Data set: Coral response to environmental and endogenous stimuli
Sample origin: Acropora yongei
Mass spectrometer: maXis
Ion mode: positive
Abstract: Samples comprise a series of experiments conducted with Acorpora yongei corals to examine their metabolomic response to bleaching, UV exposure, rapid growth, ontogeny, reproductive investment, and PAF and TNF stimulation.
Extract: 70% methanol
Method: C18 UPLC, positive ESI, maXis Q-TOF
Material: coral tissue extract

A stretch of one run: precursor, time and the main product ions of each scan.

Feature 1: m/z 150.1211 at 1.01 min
1. (104.0101;12)
2. (106.0681;4)
3. (116.9315;14)
4. (119.0674;10)
5. (120.0785;32)
6. (120.1033;11)
7. (121.0890;12)
8. (134.0966;78)
9. (134.9364;12)
10. (135.1038;100)
11. (136.1051;12)

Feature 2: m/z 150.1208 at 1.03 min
1. (103.0514;16)
2. (107.0809;9)
3. (116.0593;8)
4. (116.9271;9)
5. (120.0836;13)
6. (120.1032;15)
7. (121.0801;11)
8. (130.0639;8)
9. (133.0909;10)
10. (134.0967;57)
11. (134.9422;11)
12. (135.1040;100)
13. (136.0993;9)
14. (137.1624;7)
15. (138.0916;13)

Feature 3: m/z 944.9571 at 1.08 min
1. (379.2462;57)
2. (395.1011;37)
3. (508.8363;40)
4. (706.9147;71)
5. (731.8416;38)
6. (763.9786;77)
7. (821.1970;100)
8. (925.7221;32)
9. (926.5397;40)
10. (927.5032;28)
11. (932.1335;35)
12. (939.3842;57)
13. (944.9703;80)

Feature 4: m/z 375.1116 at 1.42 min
1. (161.0095;6)
2. (186.9138;12)
3. (193.9967;15)
4. (199.0565;100)
5. (199.0885;16)
6. (199.9403;11)
7. (200.0585;14)
8. (206.9400;15)
9. (216.8324;12)
10. (223.9198;14)
11. (241.9217;10)
12. (281.9249;19)
13. (327.3811;11)
14. (328.8267;12)
15. (354.8688;12)
16. (354.8795;8)
17. (354.8908;16)
18. (358.8968;8)

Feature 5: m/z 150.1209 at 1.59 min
1. (77.0336;11)
2. (94.0649;12)
3. (98.9792;21)
4. (100.8818;6)
5. (116.9357;9)
6. (120.0803;25)
7. (134.0957;79)
8. (135.1051;100)
9. (136.1052;16)
10. (136.9457;11)
11. (150.1243;27)

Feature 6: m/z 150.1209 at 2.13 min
1. (92.0453;10)
2. (94.9917;13)
3. (107.0726;8)
4. (112.9501;5)
5. (114.9641;10)
6. (116.9325;20)
7. (118.0639;7)
8. (120.0814;27)
9. (121.0800;9)
10. (125.9904;10)
11. (132.0848;7)
12. (134.0928;21)
13. (134.9524;10)
14. (135.1026;100)
15. (136.1051;20)
16. (137.1087;8)
17. (148.1104;7)
18. (150.1226;16)

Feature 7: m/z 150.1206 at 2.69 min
1. (97.9905;7)
2. (103.0522;6)
3. (103.9308;7)
4. (106.0646;14)
5. (107.0747;7)
6. (108.0799;9)
7. (108.9070;5)
8. (120.0807;13)
9. (121.0866;10)
10. (133.9463;5)
11. (134.0938;37)
12. (135.1033;100)
13. (136.1074;22)

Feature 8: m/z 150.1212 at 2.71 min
1. (91.0514;14)
2. (94.0669;28)
3. (104.0121;16)
4. (118.0705;13)
5. (120.0799;21)
6. (121.0858;10)
7. (122.0919;11)
8. (128.0586;10)
9. (132.0804;12)
10. (134.0963;87)
11. (135.1031;100)
12. (136.1048;18)

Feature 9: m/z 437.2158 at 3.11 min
1. (104.1076;66)
2. (157.1105;100)
3. (172.9389;72)
4. (191.0368;80)
5. (193.0418;71)
6. (199.0325;92)
7. (222.9977;66)
8. (225.0411;80)
9. (239.0302;75)
10. (251.1555;83)
11. (265.1113;77)
12. (273.9886;80)
13. (278.1119;78)
14. (282.1223;98)
15. (301.8712;69)
16. (309.0607;71)
17. (395.1691;75)
18. (435.1649;82)

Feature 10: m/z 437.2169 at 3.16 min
1. (123.0748;57)
2. (127.0362;85)
3. (131.0056;58)
4. (146.0569;71)
5. (149.9988;65)
6. (171.0651;76)
7. (180.9413;92)
8. (194.1166;92)
9. (223.0218;72)
10. (230.0126;82)
11. (275.8666;100)
12. (282.0190;100)
13. (283.0493;61)
14. (284.0882;65)
15. (297.0774;74)
16. (312.0703;67)
17. (318.1573;75)
18. (408.1198;60)

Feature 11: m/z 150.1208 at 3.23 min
1. (92.0628;4)
2. (93.0676;5)
3. (106.0621;5)
4. (107.0701;6)
5. (108.0802;5)
6. (116.9409;6)
7. (117.0781;5)
8. (118.0623;5)
9. (119.0720;4)
10. (120.0816;16)
11. (134.0957;31)
12. (135.1041;100)
13. (136.1072;13)
14. (147.1075;3)
15. (148.1036;4)

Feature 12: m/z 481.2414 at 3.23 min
1. (119.0329;83)
2. (166.0552;61)
3. (181.1449;74)
4. (202.0087;79)
5. (204.0505;61)
6. (220.8988;83)
7. (225.0653;70)
8. (230.9613;66)
9. (267.8862;81)
10. (283.1599;70)
11. (295.1015;83)
12. (310.9077;82)
13. (312.9991;81)
14. (327.8465;100)
15. (332.9362;84)
16. (346.8784;70)
17. (356.4134;92)
18. (462.1755;70)

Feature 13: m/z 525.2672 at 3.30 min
1. (102.0487;83)
2. (171.0076;73)
3. (204.9182;74)
4. (240.0096;72)
5. (243.0593;65)
6. (251.1289;82)
7. (259.0959;68)
8. (285.0817;72)
9. (294.0388;67)
10. (304.9147;68)
11. (308.8893;81)
12. (314.9842;100)
13. (317.0964;67)
14. (337.0081;68)
15. (345.0567;74)
16. (348.9902;73)
17. (357.9664;65)
18. (377.4506;69)

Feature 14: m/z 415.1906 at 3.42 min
1. (115.9994;14)
2. (117.0887;17)
3. (169.0509;16)
4. (187.0744;15)
5. (195.0628;16)
6. (205.9022;13)
7. (213.0134;14)
8. (217.0797;15)
9. (219.0970;100)
10. (220.1029;17)
11. (236.9240;15)
12. (237.1076;14)
13. (257.0529;14)
14. (312.8332;15)
15. (347.0298;14)
16. (381.1521;13)
17. (394.8842;18)
18. (397.1298;14)

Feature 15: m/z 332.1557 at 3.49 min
1. (97.0610;16)
2. (99.0454;15)
3. (122.0655;15)
4. (134.9433;18)
5. (136.0614;100)
6. (145.0578;15)
7. (157.0580;19)
8. (159.0195;15)
9. (169.0536;15)
10. (169.1000;19)
11. (190.9954;16)
12. (192.0226;17)
13. (217.0727;14)
14. (226.0871;16)
15. (245.0676;19)
16. (288.1914;18)
17. (292.9052;15)
18. (307.0346;16)

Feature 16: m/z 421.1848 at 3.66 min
1. (93.0725;17)
2. (137.0598;21)
3. (165.0867;17)
4. (228.0452;20)
5. (246.0716;17)
6. (248.9207;18)
7. (258.9225;22)
8. (280.0997;20)
9. (287.0604;20)
10. (297.1143;17)
11. (331.1673;39)
12. (332.1567;19)
13. (342.2117;18)
14. (347.0182;17)
15. (349.1801;100)
16. (349.2109;28)
17. (357.2168;18)
18. (419.2138;17)

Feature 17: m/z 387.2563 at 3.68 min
1. (104.1116;16)
2. (136.9854;14)
3. (172.1283;14)
4. (177.9179;16)
5. (178.1171;40)
6. (179.1251;15)
7. (181.0962;15)
8. (188.9162;15)
9. (195.8751;14)
10. (205.1279;100)
11. (206.1306;23)
12. (253.1082;18)
13. (256.9729;15)
14. (272.1466;15)
15. (315.0333;16)
16. (333.1679;15)
17. (351.0265;14)
18. (376.0287;17)

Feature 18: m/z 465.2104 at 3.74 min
1. (133.0865;62)
2. (148.0405;66)
3. (155.0072;66)
4. (195.0934;76)
5. (227.0789;84)
6. (247.1002;71)
7. (267.0364;62)
8. (269.1741;67)
9. (277.1073;63)
10. (293.0705;63)
11. (317.1319;72)
12. (319.0308;64)
13. (350.3747;100)
14. (359.1761;70)
15. (365.1526;71)
16. (375.2000;62)
17. (394.8764;84)
18. (463.2410;79)

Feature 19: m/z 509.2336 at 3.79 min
1. (95.0868;56)
2. (177.0535;45)
3. (194.9402;47)
4. (220.9249;55)
5. (265.0656;70)
6. (269.0496;63)
7. (291.0565;46)
8. (357.7814;57)
9. (359.4321;67)
10. (367.3954;48)
11. (374.1129;47)
12. (392.1478;58)
13. (411.1034;51)
14. (419.2174;63)
15. (422.7986;51)
16. (437.2398;100)
17. (438.2440;54)
18. (449.8373;48)

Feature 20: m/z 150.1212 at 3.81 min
1. (92.0492;5)
2. (93.0563;4)
3. (105.0702;4)
4. (106.0578;5)
5. (107.0852;5)
6. (108.9091;4)
7. (118.0681;8)
8. (119.0753;5)
9. (120.0792;17)
10. (121.0853;5)
11. (122.0962;4)
12. (132.0780;4)
13. (134.0949;58)
14. (135.1032;100)
15. (136.1060;11)
16. (136.1458;5)
17. (137.1097;8)
18. (148.1082;9)

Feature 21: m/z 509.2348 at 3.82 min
1. (163.0373;68)
2. (181.1417;82)
3. (187.0307;75)
4. (200.1907;78)
5. (225.0826;75)
6. (254.1191;71)
7. (280.0466;79)
8. (291.1924;100)
9. (307.1076;68)
10. (339.8230;73)
11. (390.9861;96)
12. (405.1290;88)
13. (418.1140;68)
14. (419.2094;81)
15. (437.2380;66)
16. (461.1909;77)
17. (502.2096;70)
18. (507.2729;78)

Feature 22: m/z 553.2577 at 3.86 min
1. (183.0566;80)
2. (185.1304;71)
3. (204.0045;92)
4. (235.0497;76)
5. (267.1694;71)
6. (311.1948;67)
7. (316.9401;84)
8. (327.0319;72)
9. (327.0786;87)
10. (338.1552;74)
11. (341.1524;76)
12. (346.9739;76)
13. (349.1349;74)
14. (361.1284;72)
15. (373.9668;100)
16. (395.0698;75)
17. (460.1146;74)
18. (481.2473;88)

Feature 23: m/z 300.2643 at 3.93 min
1. (109.0671;16)
2. (125.0230;14)
3. (130.9986;13)
4. (136.9319;12)
5. (140.1437;100)
6. (143.0871;24)
7. (157.0605;14)
8. (171.1247;27)
9. (179.0880;14)
10. (188.0829;17)
11. (190.1300;13)
12. (225.0351;13)
13. (235.1655;13)
14. (247.1001;12)
15. (248.9713;15)
16. (263.7330;14)
17. (273.0900;12)
18. (284.9170;13)

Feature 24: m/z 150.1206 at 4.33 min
1. (91.0526;7)
2. (93.0677;3)
3. (94.0746;3)
4. (94.9568;4)
5. (104.0506;4)
6. (106.0680;3)
7. (116.9289;3)
8. (118.0618;4)
9. (119.0716;5)
10. (120.0796;15)
11. (121.0801;3)
12. (123.0987;4)
13. (134.0958;39)
14. (135.1033;100)
15. (136.1071;9)
16. (148.1115;3)

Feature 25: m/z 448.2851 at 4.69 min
1. (119.0825;48)
2. (143.0838;29)
3. (147.1181;36)
4. (158.0813;32)
5. (199.1492;31)
6. (209.1311;35)
7. (213.1652;83)
8. (227.1429;54)
9. (229.1597;25)
10. (241.1576;34)
11. (275.1325;21)
12. (295.2389;21)
13. (309.2632;28)
14. (319.2414;55)
15. (337.2514;100)
16. (347.2334;21)
17. (358.2371;21)
18. (412.2827;39)

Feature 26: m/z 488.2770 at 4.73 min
1. (122.0698;24)
2. (149.0955;23)
3. (201.0533;23)
4. (207.0630;23)
5. (227.1055;25)
6. (233.1252;24)
7. (235.0649;23)
8. (254.1571;21)
9. (304.1537;23)
10. (309.0113;27)
11. (334.8627;23)
12. (338.2655;21)
13. (407.1811;21)
14. (413.1679;24)
15. (413.2653;67)
16. (435.1352;21)
17. (470.2828;100)
18. (472.2964;44)

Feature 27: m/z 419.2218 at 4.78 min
1. (121.0669;6)
2. (135.0426;5)
3. (141.0942;7)
4. (149.0250;10)
5. (163.1134;6)
6. (186.0331;6)
7. (211.0974;5)
8. (221.1135;100)
9. (222.1166;15)
10. (223.1250;9)
11. (236.0942;6)
12. (239.1239;12)
13. (247.8699;5)
14. (251.1298;7)
15. (257.1259;7)
16. (261.9898;5)
17. (327.0928;6)
18. (385.1913;6)

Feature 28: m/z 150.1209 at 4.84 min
1. (90.9755;3)
2. (94.0642;3)
3. (95.0927;3)
4. (103.0524;9)
5. (104.0426;3)
6. (106.0665;8)
7. (107.0728;3)
8. (108.0739;3)
9. (120.0336;3)
10. (120.0805;21)
11. (121.0859;4)
12. (134.0955;37)
13. (135.1038;100)
14. (136.1083;8)

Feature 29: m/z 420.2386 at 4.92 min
1. (98.0615;21)
2. (108.0469;17)
3. (126.0583;33)
4. (127.0381;17)
5. (135.0126;19)
6. (138.0552;100)
7. (139.0592;35)
8. (144.0643;28)
9. (145.0649;20)
10. (158.0822;16)
11. (168.1127;18)
12. (184.0677;17)
13. (186.0761;19)
14. (231.9175;18)
15. (235.0540;16)
16. (265.9542;17)
17. (301.1002;18)
18. (347.7269;16)

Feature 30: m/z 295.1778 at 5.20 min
1. (103.0178;17)
2. (105.0721;21)
3. (111.0426;19)
4. (117.9947;17)
5. (118.0336;19)
6. (125.0594;44)
7. (133.0633;16)
8. (133.1011;18)
9. (137.0590;100)
10. (151.0702;17)
11. (155.0540;17)
12. (157.0104;17)
13. (169.0506;17)
14. (175.0781;17)
15. (176.1066;18)
16. (195.0318;17)
17. (210.0923;19)
18. (213.1641;17)

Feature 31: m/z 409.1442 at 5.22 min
1. (98.0654;53)
2. (106.0311;45)
3. (137.0552;45)
4. (179.0239;41)
5. (180.2001;100)
6. (187.0688;46)
7. (203.1072;45)
8. (223.1104;45)
9. (229.0713;56)
10. (235.1382;52)
11. (249.0465;46)
12. (257.0718;43)
13. (261.9062;55)
14. (303.0718;46)
15. (303.1238;42)
16. (326.2082;43)
17. (349.1646;62)
18. (353.2036;51)

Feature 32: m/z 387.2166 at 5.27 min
1. (73.0127;89)
2. (104.0672;79)
3. (121.0608;76)
4. (143.0851;76)
5. (149.1324;83)
6. (157.0983;81)
7. (169.0098;75)
8. (170.9897;76)
9. (199.0975;90)
10. (227.1273;71)
11. (242.8829;100)
12. (244.0754;85)
13. (256.0047;71)
14. (270.9897;75)
15. (291.7199;96)
16. (330.2365;72)
17. (347.0083;74)
18. (350.0661;82)

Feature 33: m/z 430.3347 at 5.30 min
1. (99.0476;96)
2. (173.0967;73)
3. (202.0768;86)
4. (203.0767;94)
5. (223.0665;80)
6. (223.9145;67)
7. (275.1698;87)
8. (282.1161;97)
9. (289.1017;80)
10. (291.0983;73)
11. (295.0915;76)
12. (295.9467;70)
13. (301.1771;79)
14. (313.0768;100)
15. (330.9241;69)
16. (369.2912;69)
17. (383.3358;79)
18. (401.0946;74)

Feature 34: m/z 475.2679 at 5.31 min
1. (123.0792;92)
2. (139.0056;69)
3. (147.0833;88)
4. (157.0592;100)
5. (163.0097;74)
6. (163.0732;78)
7. (173.0935;79)
8. (184.0681;72)
9. (203.0737;66)
10. (213.0456;74)
11. (235.0441;71)
12. (241.0470;75)
13. (244.0503;75)
14. (257.1043;77)
15. (261.1376;75)
16. (363.0415;67)
17. (387.1752;75)
18. (445.0351;72)

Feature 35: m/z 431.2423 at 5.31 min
1. (101.0561;82)
2. (111.0822;72)
3. (132.0418;96)
4. (165.0207;82)
5. (178.9577;92)
6. (199.1535;74)
7. (201.0820;85)
8. (201.1667;72)
9. (219.0864;76)
10. (237.1235;100)
11. (253.1024;71)
12. (255.0883;82)
13. (269.1939;75)
14. (288.1953;81)
15. (289.1522;78)
16. (294.1552;89)
17. (314.9527;78)
18. (386.1069;76)

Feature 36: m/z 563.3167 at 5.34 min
1. (87.0442;71)
2. (159.9773;63)
3. (168.0924;71)
4. (184.0764;76)
5. (192.1001;68)
6. (221.1147;83)
7. (256.0745;63)
8. (273.1494;76)
9. (275.1298;62)
10. (295.0158;63)
11. (312.9673;100)
12. (338.1637;67)
13. (375.1653;74)
14. (390.3024;69)
15. (444.1747;65)
16. (499.2446;63)
17. (529.2535;62)
18. (561.2645;68)

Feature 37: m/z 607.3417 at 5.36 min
1. (107.0873;54)
2. (109.1027;62)
3. (165.0872;71)
4. (247.1693;54)
5. (270.1352;53)
6. (281.0439;60)
7. (288.1312;52)
8. (311.0832;63)
9. (345.1939;52)
10. (373.1945;56)
11. (374.1871;55)
12. (399.0760;67)
13. (402.8539;52)
14. (427.2473;59)
15. (474.1896;54)
16. (475.7685;56)
17. (478.2112;63)
18. (605.3630;100)

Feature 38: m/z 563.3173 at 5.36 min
1. (123.0417;57)
2. (160.9909;73)
3. (179.0696;56)
4. (184.0844;100)
5. (194.9991;64)
6. (209.0731;70)
7. (211.0865;57)
8. (219.1070;60)
9. (259.0898;55)
10. (288.9177;66)
11. (299.8383;54)
12. (305.1375;56)
13. (363.0947;58)
14. (453.1242;56)
15. (489.2722;63)
16. (502.3000;60)
17. (545.3069;56)
18. (561.3297;86)

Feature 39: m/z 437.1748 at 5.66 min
1. (105.0705;49)
2. (106.0294;50)
3. (113.0056;51)
4. (132.0968;49)
5. (157.0983;100)
6. (183.0814;55)
7. (183.1164;53)
8. (185.1580;81)
9. (194.1220;62)
10. (225.0475;50)
11. (229.1051;59)
12. (242.1949;66)
13. (264.0209;54)
14. (279.2108;65)
15. (293.2141;59)
16. (303.1182;78)
17. (304.1250;82)
18. (367.9844;77)

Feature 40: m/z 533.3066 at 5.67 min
1. (119.0878;56)
2. (132.0991;64)
3. (173.0570;59)
4. (241.0224;69)
5. (263.1130;50)
6. (289.0757;60)
7. (300.9216;58)
8. (302.1726;51)
9. (310.2871;59)
10. (313.1613;52)
11. (315.0978;56)
12. (347.2234;52)
13. (354.8561;56)
14. (380.2287;100)
15. (402.1714;51)
16. (406.0441;62)
17. (471.2606;51)
18. (501.2394;55)

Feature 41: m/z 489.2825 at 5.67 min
1. (101.1322;87)
2. (109.1007;77)
3. (124.1170;81)
4. (143.0684;83)
5. (148.0141;81)
6. (199.1452;81)
7. (215.1454;81)
8. (278.1523;94)
9. (287.1222;88)
10. (295.1120;75)
11. (295.1675;96)
12. (299.1600;83)
13. (364.1652;86)
14. (388.1591;74)
15. (395.1105;93)
16. (426.3103;74)
17. (452.2741;100)
18. (469.2796;80)

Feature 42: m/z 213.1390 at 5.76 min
1. (92.0654;16)
2. (105.0712;39)
3. (109.0627;26)
4. (111.0447;100)
5. (112.0467;24)
6. (115.0569;17)
7. (125.0610;76)
8. (126.0619;17)
9. (129.0694;19)
10. (129.1101;17)
11. (131.0850;18)
12. (135.0796;27)
13. (135.1167;25)
14. (137.0612;27)
15. (139.0737;30)
16. (145.1056;27)
17. (165.1276;18)
18. (209.0437;16)

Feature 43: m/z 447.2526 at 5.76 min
1. (101.9460;8)
2. (107.9662;7)
3. (117.0670;7)
4. (172.0121;21)
5. (185.1384;8)
6. (191.1438;7)
7. (195.1403;7)
8. (199.1109;7)
9. (223.0984;8)
10. (235.1297;100)
11. (236.1346;31)
12. (253.1404;10)
13. (279.1214;7)
14. (325.1988;7)
15. (326.2727;7)
16. (327.0209;7)
17. (327.9249;7)
18. (343.0517;7)

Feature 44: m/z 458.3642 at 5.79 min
1. (101.0601;45)
2. (111.1136;71)
3. (131.0853;46)
4. (144.1030;100)
5. (145.0580;45)
6. (158.0850;49)
7. (191.1745;44)
8. (206.1110;43)
9. (209.1910;87)
10. (255.1539;43)
11. (261.1472;42)
12. (274.9813;44)
13. (297.1963;60)
14. (299.2389;49)
15. (311.2129;44)
16. (313.1786;59)
17. (381.3001;82)
18. (382.3096;54)

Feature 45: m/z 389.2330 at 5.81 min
1. (107.9644;88)
2. (109.0985;97)
3. (177.0248;81)
4. (177.0910;75)
5. (188.9111;85)
6. (197.1225;96)
7. (197.9365;75)
8. (215.1264;82)
9. (219.0481;79)
10. (231.0702;96)
11. (233.0651;85)
12. (245.9162;96)
13. (275.1266;84)
14. (289.1591;79)
15. (309.1066;100)
16. (315.2000;71)
17. (343.0453;75)
18. (373.1253;84)

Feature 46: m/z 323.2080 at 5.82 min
1. (83.9437;15)
2. (95.0871;17)
3. (107.0503;15)
4. (109.1047;12)
5. (111.0780;13)
6. (125.0589;15)
7. (133.1073;14)
8. (137.0589;100)
9. (138.0634;16)
10. (147.0785;12)
11. (148.9914;13)
12. (161.0995;12)
13. (165.1204;14)
14. (167.0028;17)
15. (171.1145;17)
16. (181.1207;13)
17. (208.0183;14)
18. (236.0796;14)

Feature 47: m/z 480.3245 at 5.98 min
1. (104.1069;100)
2. (109.0715;19)
3. (109.1047;22)
4. (111.1158;19)
5. (135.1170;22)
6. (184.0729;69)
7. (185.0744;18)
8. (193.0807;21)
9. (231.1458;17)
10. (234.0597;20)
11. (235.1387;17)
12. (243.1340;18)
13. (290.9113;19)
14. (309.2885;18)
15. (321.1497;18)
16. (407.2398;18)
17. (435.2651;20)
18. (478.3069;18)

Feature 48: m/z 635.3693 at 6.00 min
1. (104.1078;94)
2. (139.0408;60)
3. (153.9611;69)
4. (179.1096;61)
5. (233.0895;70)
6. (238.0500;70)
7. (261.1828;65)
8. (293.1595;75)
9. (297.2285;100)
10. (305.1829;66)
11. (318.1361;64)
12. (339.2666;70)
13. (411.1329;67)
14. (433.2538;66)
15. (447.2254;69)
16. (450.3158;61)
17. (578.2953;67)
18. (633.4306;66)

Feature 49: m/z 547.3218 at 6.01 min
1. (104.1016;26)
2. (111.0424;22)
3. (133.0844;26)
4. (166.0603;23)
5. (184.0706;100)
6. (185.0712;40)
7. (198.1017;23)
8. (215.1394;23)
9. (219.1306;22)
10. (240.1055;23)
11. (344.7171;25)
12. (345.1310;23)
13. (420.1807;27)
14. (460.3419;21)
15. (501.1455;25)
16. (527.3235;21)
17. (545.2975;23)
18. (545.3638;21)

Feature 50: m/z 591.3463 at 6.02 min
1. (125.0031;88)
2. (138.1013;84)
3. (187.0992;73)
4. (191.1030;80)
5. (221.0763;85)
6. (314.1551;73)
7. (320.2516;72)
8. (332.2067;82)
9. (340.2569;84)
10. (345.2494;70)
11. (349.0613;100)
12. (360.9061;77)
13. (368.1788;81)
14. (450.1340;76)
15. (454.2094;82)
16. (529.0616;70)
17. (549.3483;70)
18. (575.3145;80)

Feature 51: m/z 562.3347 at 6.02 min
1. (104.1062;100)
2. (132.1001;61)
3. (198.0317;58)
4. (211.0316;66)
5. (231.0974;60)
6. (249.1633;68)
7. (289.1726;53)
8. (313.0801;63)
9. (338.0139;55)
10. (345.0423;59)
11. (380.3643;60)
12. (382.2919;63)
13. (418.4080;55)
14. (421.1563;64)
15. (463.4000;55)
16. (468.3141;65)
17. (551.7531;54)
18. (560.3411;62)

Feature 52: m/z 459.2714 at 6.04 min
1. (97.0687;58)
2. (107.0829;100)
3. (119.0868;67)
4. (123.0855;59)
5. (137.1274;56)
6. (143.0203;58)
7. (159.0803;66)
8. (160.1167;63)
9. (161.1293;59)
10. (174.0816;65)
11. (184.0784;55)
12. (186.0765;71)
13. (193.0276;55)
14. (323.1513;59)
15. (331.1764;67)
16. (395.1843;58)
17. (404.1160;59)
18. (457.2753;60)

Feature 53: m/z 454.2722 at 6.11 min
1. (123.1166;18)
2. (142.0531;17)
3. (143.1011;17)
4. (155.0093;21)
5. (219.2089;17)
6. (225.1241;21)
7. (255.2367;18)
8. (280.2586;30)
9. (282.2791;35)
10. (283.2802;33)
11. (311.2531;95)
12. (312.2601;32)
13. (313.2709;100)
14. (314.2721;41)
15. (317.1841;19)
16. (320.2536;39)
17. (321.2769;25)
18. (329.1149;17)

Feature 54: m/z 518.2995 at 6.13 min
1. (109.1015;6)
2. (146.9808;100)
3. (164.9953;8)
4. (184.0724;4)
5. (203.0417;4)
6. (205.0402;4)
7. (239.2345;6)
8. (257.2465;7)
9. (311.2623;5)
10. (313.2733;77)
11. (314.2745;16)
12. (315.2755;5)
13. (335.2544;5)
14. (366.7620;4)
15. (449.1785;4)
16. (457.2382;5)
17. (459.2477;41)
18. (460.2516;18)

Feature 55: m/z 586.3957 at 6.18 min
1. (289.1506;11)
2. (318.2384;9)
3. (320.2543;100)
4. (321.2567;15)

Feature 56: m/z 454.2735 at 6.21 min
1. (124.9962;18)
2. (128.0608;17)
3. (145.0890;18)
4. (151.1096;16)
5. (184.0704;22)
6. (191.0696;18)
7. (215.0309;21)
8. (257.0528;21)
9. (271.0873;28)
10. (271.1266;17)
11. (282.2777;37)
12. (313.2736;100)
13. (313.8829;21)
14. (314.2742;24)
15. (327.1219;16)
16. (327.2011;18)
17. (336.1570;19)
18. (438.2714;17)

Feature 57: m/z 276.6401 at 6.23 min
1. (99.9866;25)
2. (104.1082;69)
3. (112.9894;34)
4. (140.9907;24)
5. (141.0403;26)
6. (158.0400;32)
7. (184.0727;100)
8. (192.9597;40)
9. (199.9773;24)
10. (208.0079;35)
11. (211.1357;25)
12. (222.0227;41)
13. (224.0971;27)
14. (228.9840;37)
15. (240.0289;25)
16. (240.0944;43)
17. (246.9840;24)
18. (257.1555;24)

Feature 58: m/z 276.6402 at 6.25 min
1. (99.9864;27)
2. (104.1077;58)
3. (107.0871;27)
4. (112.9897;100)
5. (131.0004;31)
6. (135.1144;25)
7. (150.0448;33)
8. (154.9402;26)
9. (158.0423;39)
10. (159.0345;24)
11. (167.0403;46)
12. (184.0736;91)
13. (192.9624;35)
14. (223.1402;25)
15. (228.9783;43)
16. (247.1125;28)
17. (254.9893;25)
18. (270.0103;26)

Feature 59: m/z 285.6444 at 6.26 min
1. (104.1066;47)
2. (112.9909;35)
3. (124.9989;18)
4. (131.0019;11)
5. (162.9469;28)
6. (163.0177;12)
7. (167.0437;16)
8. (184.0720;100)
9. (192.9567;14)
10. (208.0027;15)
11. (210.9706;32)
12. (226.0213;11)
13. (228.9798;13)
14. (236.9835;14)
15. (238.1078;18)
16. (240.0238;12)
17. (258.0416;13)
18. (267.7814;11)

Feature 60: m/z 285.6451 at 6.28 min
1. (104.1068;80)
2. (112.0845;59)
3. (112.9914;79)
4. (119.0866;50)
5. (130.9981;49)
6. (132.0984;53)
7. (149.0316;57)
8. (158.0443;68)
9. (159.9993;52)
10. (163.0319;50)
11. (184.0733;96)
12. (192.9541;100)
13. (205.0258;48)
14. (208.0002;53)
15. (210.9611;58)
16. (216.9872;51)
17. (225.1569;59)
18. (228.9780;67)
